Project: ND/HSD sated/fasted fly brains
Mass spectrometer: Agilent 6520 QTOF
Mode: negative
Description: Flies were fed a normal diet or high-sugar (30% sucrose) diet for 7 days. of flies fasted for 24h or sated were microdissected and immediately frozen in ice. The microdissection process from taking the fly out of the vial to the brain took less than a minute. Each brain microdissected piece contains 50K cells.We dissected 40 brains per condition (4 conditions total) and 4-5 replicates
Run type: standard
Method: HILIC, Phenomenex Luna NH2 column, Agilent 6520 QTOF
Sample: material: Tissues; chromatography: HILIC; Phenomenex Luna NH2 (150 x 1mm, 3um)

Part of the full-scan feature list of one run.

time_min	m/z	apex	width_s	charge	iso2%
19.58	286.913	3.6e3	14	-	-
19.58	208.936	3.2e3	10	-	-
19.58	364.890	1.5e3	10	-	-
19.60	210.929	1.8e3	19	-	-
19.60	534.809	1.7e3	21	-	-
19.70	439.052	3.6e3	7	-	-
19.70	517.029	3.6e3	7	-	-
19.70	595.006	2.4e3	6	-	-
19.72	361.075	2.7e4	10	-	-
19.72	360.073	3.6e3	9	-	-
19.72	346.057	2.6e3	8	1	-
19.83	187.002	1.5e3	7	-	-
19.85	691.973	1.9e3	14	-	-
19.87	165.019	2.1e5	27	1	1
19.87	121.030	2.1e5	26	-	-
19.87	123.035	1.7e3	27	-	-
19.87	291.082	1.6e3	12	-	-
19.92	77.041	1.3e4	33	1	-
19.95	187.000	2.0e3	17	-	-
19.97	202.975	1.7e3	19	-	-
20.00	122.033	1.7e4	27	-	-
20.12	291.083	1.5e3	12	-	-
20.23	386.033	2.4e3	11	-	-
20.23	248.971	1.2e3	4	-	-
20.25	258.921	1.7e3	16	-	-
20.25	157.123	1.3e3	42	-	-
20.27	234.915	2.4e3	27	-	-
20.27	372.859	1.5e3	27	-	-
20.27	294.883	1.3e3	14	-	-
20.42	192.905	1.3e3	32	-	-
20.45	194.907	8.5e3	16	-	-
20.45	272.883	5.2e3	18	1	-
20.45	312.894	2.3e3	67	-	-
20.47	210.918	1.9e3	29	-	-
20.47	116.928	1.7e3	14	-	-
20.47	195.907	1.5e3	11	-	-
20.48	350.859	2.4e3	20	-	-
20.48	176.898	1.4e3	16	-	-
20.48	270.882	1.3e3	33	-	-
20.50	252.922	1.2e3	9	-	-
